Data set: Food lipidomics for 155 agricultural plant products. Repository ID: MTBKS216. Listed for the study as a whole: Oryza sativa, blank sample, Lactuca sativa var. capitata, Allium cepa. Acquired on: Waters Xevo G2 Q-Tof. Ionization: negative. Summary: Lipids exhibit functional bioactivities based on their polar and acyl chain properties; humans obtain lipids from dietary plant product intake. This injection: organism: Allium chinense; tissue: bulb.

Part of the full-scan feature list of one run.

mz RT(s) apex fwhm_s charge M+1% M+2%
297.872 66 3.3e2 6 - - -
309.171 66 3.3e2 5 - - -
324.711 66 3.3e2 3 - - -
261.889 66 2.9e2 3 - - -
134.039 66 2.4e2 3 - - -
339.912 66 2.5e2 2 - - -
201.798 67 2.1e2 1 - - -
255.820 67 6.4e2 3 - - -
158.981 67 3.9e2 2 - - -
162.837 67 3.1e2 3 - - -
125.871 67 2.5e2 2 - - -
161.849 67 2.6e2 3 - - -
134.869 67 2.3e2 2 - - -
257.819 67 6.4e2 5 - - -
261.891 68 4.9e2 2 - - -
206.970 68 2.1e2 2 - - -
206.977 68 3.7e2 2 - - -
106.040 68 2.3e2 5 - - -
201.836 68 2.0e2 1 - - -
160.842 69 3.1e2 2 - - -
119.025 69 2.3e2 3 - - -
223.833 69 1.9e2 3 - - -
277.184 69 5.1e2 1 - - -
144.922 69 3.6e2 2 - - -
341.045 69 2.3e2 2 - - -
133.041 69 1.9e2 4 - - -
210.950 69 6.5e2 1 - - -
320.721 69 4.0e2 7 - - -
148.050 69 2.5e2 2 - - -
134.866 69 2.1e2 3 - - -
399.933 69 2.0e2 5 - - -
324.708 70 4.6e2 2 - - -
134.894 70 2.0e2 1 - - -
125.871 70 2.8e2 2 - - -
141.870 70 2.6e2 2 - - -
111.009 70 1.8e2 1 - - -
144.924 71 2.6e2 2 - - -
120.057 71 1.8e2 2 - - -
297.866 71 3.7e2 3 - - -
299.867 71 2.8e2 3 - - -
324.721 72 3.3e2 2 - - -
263.890 72 3.9e2 3 - - -
137.012 72 2.8e2 2 - - -
142.882 72 2.9e2 3 - - -
305.938 72 6.4e2 2 - - -
261.895 72 5.5e2 4 - - -
134.867 73 4.4e2 2 - - -
303.945 73 4.2e2 3 - - -
341.051 73 3.2e2 2 - - -
222.843 73 2.2e2 3 - - -
210.950 73 4.0e2 3 - - -
341.919 73 1.8e2 3 - - -
189.857 73 1.8e2 3 - - -
322.718 73 5.8e2 3 - - -
162.838 73 5.6e2 4 - - -
318.716 74 3.4e2 3 - - -
199.804 74 4.1e2 3 - - -
102.949 74 2.2e2 2 - - -
206.978 75 2.6e2 2 - - -
257.814 75 6.2e2 3 - - -
160.840 75 3.6e2 3 - - -
223.834 75 3.2e2 2 - - -
187.859 75 2.9e2 3 - - -
252.997 75 2.3e2 2 - - -
320.716 76 6.6e2 3 - - -
116.930 76 1.8e2 1 - - -
311.167 76 5.4e2 1 - - -
144.881 76 4.2e2 5 - - -
158.978 76 3.3e2 4 - - -
136.048 77 2.4e2 2 - - -
116.928 77 1.9e2 2 - - -
162.834 77 4.0e2 1 - - -
324.718 77 2.2e2 2 - - -
200.859 78 2.6e2 2 - - -
261.898 78 5.4e2 1 - - -
223.843 78 2.8e2 3 - - -
111.008 78 2.3e2 2 - - -
142.879 78 1.9e2 2 - - -
199.805 79 4.5e2 5 - - -
303.941 79 4.3e2 1 - - -
125.873 79 2.1e2 3 - - -
127.870 79 1.8e2 2 - - -
144.923 79 2.1e2 3 - - -
100.937 80 4.8e2 1 - - -
158.977 80 4.6e2 2 - - -
141.867 80 3.8e2 1 - - -
341.048 80 3.5e2 4 - - -
324.708 80 2.4e2 3 - - -
189.862 80 4.2e2 2 - - -
158.973 80 3.4e2 3 - - -
261.890 81 5.0e2 3 - - -
297.866 81 4.3e2 3 - - -
299.874 81 2.0e2 3 - - -
1109.530 81 1.8e2 1 - - -
217.854 81 1.9e2 2 - - -
101.936 81 1.8e2 2 - - -
133.014 82 3.0e2 2 - - -
259.820 82 2.2e2 3 - - -
158.978 82 5.7e2 2 - - -
142.883 82 2.9e2 2 - - -
134.034 82 2.9e2 3 - - -
225.798 83 1.9e2 4 - - -
132.868 83 2.1e2 2 - - -
255.822 84 6.4e2 2 - - -
210.947 84 4.6e2 3 - - -
162.839 84 4.0e2 5 - - -
318.729 84 2.8e2 1 - - -
101.936 84 3.9e2 1 - - -
339.914 84 2.7e2 2 - - -
243.897 85 4.3e2 2 - - -
263.887 85 3.8e2 2 - - -
299.864 85 3.2e2 3 - - -
182.836 85 2.7e2 2 - - -
116.930 85 2.1e2 3 - - -
261.892 85 6.3e2 2 - - -
191.021 85 3.2e2 3 - - -
320.718 86 5.7e2 5 - - -
324.719 86 2.8e2 3 - - -
318.723 86 3.6e2 2 - - -
1109.535 87 4.5e2 2 - - -
341.045 87 2.1e2 4 - - -
257.821 87 6.6e2 4 - - -
160.845 87 2.1e2 3 - - -
210.951 87 5.3e2 1 - - -
144.925 87 3.1e2 6 - - -
158.975 88 5.3e2 4 - - -
130.039 88 3.8e2 2 - - -
223.833 88 3.2e2 2 - - -
206.972 88 3.2e2 2 - - -
106.043 88 2.3e2 2 - - -
148.051 88 2.0e2 6 - - -
187.860 89 2.9e2 3 - - -
217.851 89 2.1e2 2 - - -
134.866 89 1.9e2 2 - - -
144.881 89 3.6e2 3 - - -
297.866 89 3.2e2 2 - - -
231.932 89 3.0e2 2 - - -
132.868 89 2.8e2 3 - - -
109.045 89 2.2e2 3 - - -
257.817 89 5.8e2 2 - - -
100.930 90 5.6e2 2 - - -
339.916 90 2.7e2 1 - - -
191.012 90 2.2e2 1 - - -
123.055 90 2.1e2 3 - - -
1151.550 90 6.2e2 3 1 45 -
261.889 90 4.0e2 1 - - -
158.980 90 2.8e2 2 - - -
297.869 91 5.7e2 2 - - -
259.816 91 1.9e2 3 - - -
109.040 91 5.3e2 3 - - -
341.051 91 2.3e2 3 - - -
320.717 91 4.9e2 3 - - -
162.839 91 4.0e2 5 - - -
263.884 91 3.8e2 3 - - -
135.020 91 3.2e2 1 - - -
125.871 91 3.1e2 2 - - -
325.180 92 4.8e2 2 - - -
153.867 92 2.4e2 2 - - -
399.927 92 1.9e2 1 - - -
160.841 92 5.8e2 2 - - -
299.864 92 4.5e2 6 - - -
261.895 92 4.1e2 3 - - -
559.307 92 2.1e2 3 - - -
1151.559 92 3.6e2 2 - - -
134.035 92 2.2e2 1 - - -
125.876 92 2.1e2 6 - - -
303.943 93 3.1e2 5 - - -
257.822 93 5.5e2 3 - - -
206.972 93 3.7e2 2 - - -
101.930 94 2.4e2 2 - - -
160.845 94 2.5e2 4 - - -
210.951 94 2.4e2 2 - - -
324.714 94 2.3e2 2 - - -
106.041 94 4.3e2 2 - - -
320.718 94 4.1e2 3 - - -
223.843 94 2.2e2 3 - - -
107.026 95 3.8e2 2 - - -
201.801 95 3.2e2 2 - - -
259.819 95 2.7e2 2 - - -
252.998 95 5.6e2 2 - - -
134.037 95 1.8e2 2 - - -
217.852 96 2.5e2 4 - - -
134.032 97 5.7e2 2 - - -
319.772 97 4.1e2 2 - - -
255.823 97 5.4e2 2 - - -
118.925 97 3.8e2 1 - - -
125.873 97 3.4e2 1 - - -
210.948 97 3.1e2 1 - - -
142.881 98 3.6e2 8 - - -
148.050 98 3.0e2 2 - - -
144.926 98 2.6e2 2 - - -
109.037 98 4.9e2 2 - - -
263.887 98 3.1e2 3 - - -
299.205 98 2.7e2 2 - - -
666.055 98 4.1e2 3 - - -
119.023 98 3.1e2 2 - - -
476.283 99 6.6e2 3 - - -
666.067 99 4.2e2 2 - - -
257.819 99 5.8e2 3 - - -
320.719 99 5.1e2 2 - - -
